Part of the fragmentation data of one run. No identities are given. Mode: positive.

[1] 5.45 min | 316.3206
{"msms": [[97.0932, 456], [99.0595, 322], [99.0793, 289], [102.0972, 256], [105.0326, 389], [119.0838, 178], [149.0603, 1000], [178.9889, 333], [201.0056, 178], [201.0395, 244], [201.8846, 200], [231.0356, 322], [233.1928, 333], [245.1259, 233], [246.2153, 267], [279.2798, 378], [281.2501, 367], [282.2630, 244], [298.3104, 200], [299.2600, 244], [300.9232, 244], [306.8945, 267]]}

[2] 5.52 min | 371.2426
{"msms": [[125.0974, 216], [154.0165, 176], [175.9859, 264], [205.0495, 216], [211.1541, 176], [219.0573, 184], [228.1424, 264], [232.1484, 232], [242.1609, 184], [283.0940, 256], [289.0456, 184], [291.1180, 192], [306.1943, 216], [306.2501, 216], [307.1883, 176], [317.9120, 184], [352.6588, 184], [354.8425, 224], [369.1834, 288], [369.2216, 192], [369.2523, 248], [371.2433, 1000]]}

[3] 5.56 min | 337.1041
{"msms": [[107.0867, 119], [124.0791, 89], [151.1113, 207], [153.0194, 200], [156.0371, 148], [165.1313, 163], [185.0934, 207], [222.1153, 170], [229.0694, 119], [259.1394, 119], [261.1147, 289], [265.2143, 244], [272.9069, 126], [297.0941, 156], [302.0956, 119], [308.0994, 185], [312.0269, 289], [318.2204, 237], [319.2799, 126], [321.1223, 163], [335.1653, 215], [337.1047, 1000]]}

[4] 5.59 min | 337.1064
{"msms": [[169.0752, 162], [181.0867, 232], [207.0360, 169], [223.0722, 211], [230.1499, 141], [235.0916, 169], [260.0862, 225], [275.1918, 253], [279.2403, 141], [283.1440, 169], [294.1771, 127], [303.1525, 155], [308.1207, 127], [308.9147, 162], [321.1261, 148], [327.1675, 113], [335.2167, 113], [335.2495, 141], [337.1105, 1000]]}

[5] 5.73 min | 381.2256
{"msms": [[175.0019, 258], [199.0934, 194], [211.0691, 226], [215.1138, 210], [227.1627, 250], [234.1857, 234], [235.2047, 177], [239.1611, 202], [246.1126, 242], [247.0820, 202], [255.8896, 226], [270.0788, 194], [274.1555, 242], [288.1456, 242], [322.3908, 387], [333.2363, 242], [350.4072, 250], [371.1565, 218], [371.6669, 274], [379.1853, 266], [379.7110, 258], [381.2227, 1000]]}

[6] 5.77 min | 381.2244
{"msms": [[93.0700, 177], [161.0976, 121], [195.0953, 185], [248.1002, 145], [249.1144, 137], [261.0633, 153], [263.0815, 129], [264.0870, 266], [272.8906, 194], [286.1207, 242], [322.1367, 161], [325.0743, 137], [350.8880, 89], [351.2051, 274], [352.6771, 258], [359.1541, 339], [361.2367, 258], [365.2488, 202], [374.9140, 258], [379.2415, 202], [379.2956, 56], [381.2273, 1000]]}

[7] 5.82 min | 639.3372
{"msms": [[295.1134, 331], [312.8858, 240], [320.2236, 256], [353.1408, 273], [377.7146, 248], [393.1296, 231], [403.2628, 248], [408.9374, 298], [423.1862, 339], [435.2295, 248], [438.2134, 273], [451.3131, 248], [465.2426, 256], [467.3183, 240], [491.2723, 240], [538.7446, 289], [561.4480, 281], [597.7369, 240], [611.8118, 273], [624.4272, 314], [637.3945, 248], [639.3323, 1000]]}

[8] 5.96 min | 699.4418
{"msms": [[123.0454, 66], [165.0852, 82], [183.0778, 63], [205.1519, 75], [221.1488, 84], [228.1119, 96], [261.1648, 94], [372.7076, 101], [391.1342, 68], [511.3431, 124], [539.1053, 70], [547.4790, 68], [590.8287, 80], [595.1593, 68], [621.6039, 80], [635.2872, 66], [685.4044, 73], [692.3246, 89], [697.3220, 77], [697.4246, 115], [697.4882, 75], [699.4427, 1000]]}

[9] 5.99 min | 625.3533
{"msms": [[165.1647, 245], [204.9752, 227], [209.1302, 245], [221.0956, 282], [226.0804, 245], [242.2878, 227], [251.1492, 291], [292.1721, 300], [306.1941, 354], [314.9785, 273], [385.2647, 291], [401.1904, 291], [415.2281, 273], [415.2687, 236], [462.2297, 291], [563.3046, 282], [592.3114, 245], [602.2985, 245], [623.3186, 291], [623.3646, 518], [623.4166, 245], [625.3599, 1000]]}

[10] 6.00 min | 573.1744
{"msms": [[86.0659, 74], [175.0257, 81], [197.0867, 79], [209.0844, 74], [233.0718, 77], [242.9985, 84], [255.0909, 74], [255.1227, 99], [267.1936, 79], [283.1645, 81], [313.2759, 69], [378.9162, 72], [381.0893, 81], [381.8447, 104], [388.2063, 77], [436.2614, 74], [512.2606, 99], [539.2173, 77], [570.8597, 84], [571.2833, 77], [571.3557, 69], [573.1735, 1000]]}

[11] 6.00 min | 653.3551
{"msms": [[183.0566, 137], [191.1106, 132], [211.0731, 120], [242.9736, 145], [277.2209, 179], [285.1451, 132], [303.1459, 137], [322.1408, 128], [335.1368, 179], [384.1870, 141], [393.2173, 120], [401.8572, 128], [426.2534, 128], [437.2127, 222], [448.2134, 184], [465.2473, 137], [466.2809, 120], [468.2783, 137], [481.4619, 137], [504.7477, 141], [651.3349, 158], [653.3574, 1000]]}

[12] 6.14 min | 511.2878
{"msms": [[155.0141, 65], [186.1464, 65], [193.1283, 61], [210.0530, 81], [215.1460, 61], [229.1783, 65], [231.1390, 65], [234.1370, 65], [239.1255, 112], [273.0916, 74], [293.9348, 65], [295.1471, 132], [352.7747, 70], [366.1286, 67], [367.2535, 96], [405.7027, 81], [431.2385, 65], [478.2336, 76], [504.1213, 72], [507.4914, 63], [509.3214, 81], [511.2877, 1000]]}

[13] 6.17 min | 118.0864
{"msms": [[115.6985, 263], [118.0903, 1000]]}

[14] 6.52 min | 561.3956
{"msms": [[151.1115, 83], [173.0970, 77], [226.1134, 120], [227.2287, 86], [233.0746, 114], [257.0792, 86], [293.8732, 117], [304.8401, 117], [315.2931, 96], [317.1488, 93], [320.2204, 99], [325.2792, 93], [332.2009, 120], [365.1193, 148], [383.3128, 93], [384.2179, 105], [401.2582, 96], [475.2200, 83], [483.2547, 114], [491.3037, 80], [498.7119, 96], [561.3986, 1000]]}

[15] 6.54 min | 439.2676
{"msms": [[117.0905, 197], [126.1081, 127], [239.1277, 168], [240.1284, 133], [243.0876, 145], [244.1600, 220], [294.1559, 133], [314.0877, 272], [317.8009, 156], [319.2332, 127], [329.2015, 133], [333.6899, 133], [352.1754, 156], [377.2343, 145], [379.1164, 214], [386.8250, 156], [405.1601, 127], [416.8478, 150], [420.3192, 168], [423.6942, 197], [437.2918, 133], [439.2666, 1000]]}

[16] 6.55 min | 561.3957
{"msms": [[108.0698, 260], [226.2416, 244], [255.0645, 229], [283.1836, 191], [309.1695, 183], [310.8842, 229], [314.1794, 183], [332.8828, 183], [349.2292, 191], [357.1635, 366], [385.2325, 198], [402.1273, 359], [455.1231, 183], [494.6984, 214], [517.7317, 198], [541.3679, 183], [542.3275, 229], [545.7973, 198], [550.8195, 214], [556.4095, 214], [559.3203, 221], [561.3919, 1000]]}

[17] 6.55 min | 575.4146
{"msms": [[96.0871, 178], [139.0389, 141], [195.1088, 205], [203.1228, 135], [209.0952, 162], [266.0773, 135], [280.9861, 243], [312.1460, 151], [320.9933, 146], [344.1936, 162], [363.3055, 184], [383.2650, 173], [403.1983, 173], [403.2343, 146], [447.2300, 178], [502.8998, 168], [514.7499, 141], [528.2977, 141], [561.2160, 189], [569.8685, 157], [572.3956, 189], [575.4124, 1000]]}

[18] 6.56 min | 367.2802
{"msms": [[93.0698, 138], [95.0844, 165], [181.0112, 28], [189.1110, 124], [191.0852, 87], [233.0649, 106], [235.0208, 78], [245.0945, 41], [261.0660, 138], [263.0745, 73], [289.1463, 115], [293.1969, 124], [332.8937, 87], [353.2002, 115], [357.3517, 115], [365.1336, 170], [365.2643, 106], [367.2803, 1000]]}

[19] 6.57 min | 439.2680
{"msms": [[101.0694, 161], [137.0990, 204], [143.0571, 153], [183.1125, 234], [189.0070, 248], [195.1255, 197], [233.1044, 241], [245.8745, 204], [251.0981, 234], [279.2296, 161], [297.0971, 168], [313.2130, 197], [315.1120, 197], [337.0999, 197], [357.2613, 226], [401.2213, 197], [408.7234, 161], [418.7977, 212], [421.3392, 234], [428.7718, 175], [437.2253, 168], [439.2661, 1000]]}

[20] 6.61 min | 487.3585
{"msms": [[109.1012, 118], [187.0519, 128], [189.1030, 208], [189.1605, 139], [205.1945, 214], [212.1270, 112], [217.1452, 155], [239.1821, 123], [247.1100, 123], [256.8904, 128], [267.0399, 107], [302.2304, 160], [307.2504, 118], [325.2427, 155], [358.1957, 128], [389.2457, 107], [414.2419, 118], [435.3289, 155], [439.2101, 166], [439.2435, 139], [484.2745, 134], [487.3614, 1000]]}

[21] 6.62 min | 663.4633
{"msms": [[167.1050, 93], [184.0706, 116], [197.1141, 116], [206.1942, 143], [227.1233, 101], [229.1054, 109], [255.2079, 116], [263.2039, 116], [279.1500, 93], [323.1415, 97], [337.1587, 93], [364.2174, 124], [378.7175, 124], [417.1776, 109], [426.2070, 136], [443.2845, 128], [449.2879, 147], [483.1138, 128], [505.2520, 105], [508.0088, 97], [621.3205, 97], [663.4603, 1000]]}

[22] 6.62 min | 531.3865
{"msms": [[99.1190, 111], [221.0450, 81], [242.2782, 111], [263.0812, 89], [265.2011, 96], [292.0321, 89], [293.1562, 155], [323.2489, 133], [333.1738, 148], [333.1992, 92], [361.2325, 103], [371.1750, 100], [376.2644, 85], [381.2330, 114], [454.9324, 111], [459.2752, 96], [471.2423, 114], [493.3399, 96], [497.2756, 92], [508.5116, 100], [523.2691, 118], [531.3873, 1000]]}

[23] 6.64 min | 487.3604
{"msms": [[81.0349, 94], [99.0456, 124], [161.1025, 81], [175.1359, 84], [199.0959, 81], [201.1500, 114], [212.1561, 77], [217.1423, 87], [225.1289, 91], [279.2066, 77], [292.2159, 77], [315.1901, 138], [320.1878, 81], [347.2525, 91], [373.2997, 81], [379.2254, 94], [447.1925, 77], [472.3065, 77], [485.3300, 81], [485.3637, 94], [485.7921, 117], [487.3611, 1000]]}

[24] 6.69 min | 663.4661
{"msms": [[83.0499, 105], [167.1079, 110], [169.0494, 59], [176.1180, 108], [184.0710, 62], [275.0862, 79], [293.2114, 65], [322.2550, 65], [323.2066, 74], [346.1556, 71], [401.2065, 68], [427.3145, 88], [467.9764, 62], [470.1502, 68], [493.1640, 71], [572.2877, 62], [598.4294, 71], [639.3911, 68], [643.4599, 76], [646.3135, 79], [661.3761, 62], [663.4673, 1000]]}

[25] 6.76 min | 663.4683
{"msms": [[184.0698, 232], [199.1328, 174], [225.1623, 155], [249.0802, 155], [288.9983, 239], [291.2030, 174], [293.0172, 161], [312.0380, 187], [337.2327, 206], [363.2535, 181], [373.1659, 200], [393.3159, 194], [405.1815, 155], [413.2788, 232], [437.6766, 187], [455.5538, 226], [471.3170, 174], [552.4911, 181], [596.6625, 168], [597.7623, 161], [660.3473, 174], [663.4601, 1000]]}

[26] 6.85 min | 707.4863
{"msms": [[101.0979, 681], [109.1100, 1000], [159.1174, 553], [227.1301, 532], [235.9723, 787], [251.1276, 596], [253.1673, 660], [273.1216, 1000], [277.1815, 532], [279.1045, 639], [279.1610, 702], [350.0761, 553], [357.8580, 660], [363.2199, 724], [365.1467, 511], [448.3109, 617], [468.8004, 532], [674.9049, 532], [683.3069, 596], [687.4674, 575], [705.4950, 702], [707.4839, 639]]}

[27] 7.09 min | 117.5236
{"msms": [[116.9659, 857], [117.0714, 1000]]}

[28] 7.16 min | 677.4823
{"msms": [[81.0332, 159], [97.0600, 159], [107.0477, 176], [117.0951, 203], [133.0904, 148], [165.1698, 165], [223.1494, 209], [233.1992, 148], [291.2197, 143], [293.1907, 143], [350.1013, 187], [381.2334, 181], [405.3352, 154], [434.1503, 203], [487.3476, 154], [525.7294, 159], [538.4261, 203], [562.7751, 148], [563.3564, 170], [657.4481, 159], [675.4541, 396], [677.4811, 1000]]}

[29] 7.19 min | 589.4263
{"msms": [[153.1158, 221], [165.0855, 237], [169.0495, 244], [201.0851, 267], [227.1389, 168], [277.1612, 168], [281.1940, 160], [291.1147, 153], [320.0781, 183], [327.2111, 244], [372.2356, 366], [375.7865, 153], [382.8454, 183], [385.0032, 153], [411.2369, 168], [412.3604, 176], [423.3104, 252], [452.7020, 229], [484.7096, 214], [554.2808, 214], [555.9934, 374], [589.4271, 1000]]}

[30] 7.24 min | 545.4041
{"msms": [[117.0865, 124], [143.1122, 107], [165.1263, 185], [193.0839, 103], [203.1318, 120], [246.1530, 124], [259.1684, 82], [286.1949, 99], [293.1873, 86], [299.9502, 86], [311.1834, 94], [311.2677, 120], [315.1764, 99], [323.1957, 94], [330.2111, 94], [349.1965, 90], [391.2999, 86], [415.2970, 94], [443.8052, 116], [519.7376, 159], [525.7477, 94], [545.3966, 1000]]}

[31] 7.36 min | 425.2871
{"msms": [[171.0986, 82], [220.9389, 82], [267.0861, 113], [269.0555, 113], [288.9137, 102], [293.2865, 70], [298.7997, 66], [309.2266, 47], [352.1766, 55], [390.7490, 51], [409.2403, 59], [409.3733, 113], [423.3418, 105], [425.2845, 1000]]}

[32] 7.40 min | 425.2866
{"msms": [[109.0619, 115], [109.1222, 119], [125.0951, 168], [175.1414, 89], [273.7203, 27], [281.2238, 115], [282.1062, 93], [288.9235, 80], [297.2351, 58], [301.2519, 97], [304.2284, 115], [309.6887, 27], [314.1519, 124], [324.1272, 137], [333.7889, 97], [335.0307, 119], [384.2100, 89], [387.2530, 84], [397.0011, 84], [398.8285, 53], [423.3715, 97], [425.2863, 1000]]}

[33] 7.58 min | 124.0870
{"msms": [[123.0886, 218], [124.0349, 75], [124.0704, 158], [124.0878, 1000], [124.1148, 158]]}

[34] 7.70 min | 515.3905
{"msms": [[91.0522, 813], [120.0660, 907], [199.1157, 531], [245.1448, 657], [265.2273, 657], [295.9352, 469], [339.2612, 406], [339.3016, 1000], [387.1508, 594], [411.2080, 594], [421.8074, 469], [475.2892, 875], [481.3650, 688], [505.3388, 782]]}

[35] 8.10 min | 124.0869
{"msms": [[120.2951, 33], [124.0882, 1000]]}

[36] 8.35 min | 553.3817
{"msms": [[115.1103, 108], [117.0905, 140], [173.1587, 93], [199.9901, 75], [225.0359, 90], [231.1957, 79], [311.2071, 75], [342.7650, 158], [371.2357, 82], [390.2437, 100], [429.2789, 86], [464.9339, 72], [487.3256, 118], [515.6219, 72], [528.4896, 79], [536.9838, 86], [550.6253, 104], [550.8982, 129], [551.0424, 122], [551.3305, 86], [551.6208, 118], [553.3812, 1000]]}

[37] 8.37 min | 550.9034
{"msms": [[115.1134, 878], [173.1500, 781], [184.8874, 463], [231.1960, 537], [243.1747, 683], [271.2118, 537], [272.1834, 561], [291.2193, 537], [302.2200, 463], [307.2503, 683], [325.2750, 683], [354.3279, 561], [367.2870, 830], [384.7404, 488], [390.9724, 512], [409.3037, 586], [417.2955, 1000], [429.2754, 439], [441.1361, 439], [442.7396, 561], [527.0858, 659], [530.9929, 781]]}

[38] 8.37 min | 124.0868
{"msms": [[123.0563, 243], [123.1027, 216], [124.0436, 117], [124.0849, 1000]]}

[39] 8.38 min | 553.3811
{"msms": [[87.0461, 177], [115.1131, 372], [117.0911, 226], [134.0874, 128], [173.1527, 183], [231.1928, 207], [251.1813, 140], [280.9039, 140], [281.1710, 183], [298.3217, 134], [298.3492, 152], [368.7669, 171], [371.2108, 152], [384.7458, 122], [482.9974, 122], [505.3166, 189], [537.0022, 159], [542.3901, 177], [550.9061, 201], [551.4204, 159], [551.6364, 232], [553.3856, 1000]]}

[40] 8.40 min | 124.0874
{"msms": [[123.1141, 219], [124.0860, 1000]]}

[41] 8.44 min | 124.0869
{"msms": [[103.9530, 184], [124.0880, 1000]]}

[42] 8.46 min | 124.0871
{"msms": [[123.0918, 304], [124.0873, 1000], [124.2767, 87]]}

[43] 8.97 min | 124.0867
{"msms": [[123.0888, 62], [123.1252, 61], [123.1517, 30], [124.0375, 131], [124.0877, 1000], [124.1238, 53]]}

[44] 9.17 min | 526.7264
{"msms": [[101.0580, 198], [188.9095, 198], [190.9022, 1000], [191.9020, 182], [192.9047, 190], [206.8448, 190], [208.8862, 223], [208.9182, 223], [209.0417, 157], [215.1436, 190], [233.0662, 223], [302.0035, 83], [302.8208, 223], [312.9400, 149], [365.0406, 174], [386.7450, 240], [458.7996, 174], [480.7030, 231], [524.3112, 215], [524.3533, 281], [524.6041, 165], [524.8687, 215]]}

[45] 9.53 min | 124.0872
{"msms": [[123.0915, 140], [124.0408, 227], [124.0882, 1000]]}

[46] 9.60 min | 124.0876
{"msms": [[105.9603, 43], [124.0868, 1000]]}

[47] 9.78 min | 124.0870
{"msms": [[123.1005, 142], [123.3857, 73], [124.0287, 114], [124.0862, 1000], [124.3876, 123]]}

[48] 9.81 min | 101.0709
{"msms": [[80.0643, 203], [101.0711, 1000]]}

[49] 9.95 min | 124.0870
{"msms": [[123.0915, 336], [123.9594, 99], [124.0281, 142], [124.0861, 1000]]}

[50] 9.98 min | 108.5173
{"msms": [[79.0203, 886], [86.9941, 841], [87.0071, 977], [88.0057, 591], [89.0042, 727], [97.0073, 659], [97.9471, 432], [98.0142, 864], [98.9628, 591], [100.0136, 1000], [102.9485, 773], [106.0120, 636]]}

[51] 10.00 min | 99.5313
{"msms": [[74.9372, 133], [79.0015, 251], [79.0159, 359], [87.0033, 231], [88.0008, 215], [88.0230, 1000], [91.0287, 164], [97.0288, 210], [98.0081, 400]]}

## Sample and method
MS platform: maXis
Sample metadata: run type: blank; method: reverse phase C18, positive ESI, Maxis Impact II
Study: Lululemon clothes study
Accession: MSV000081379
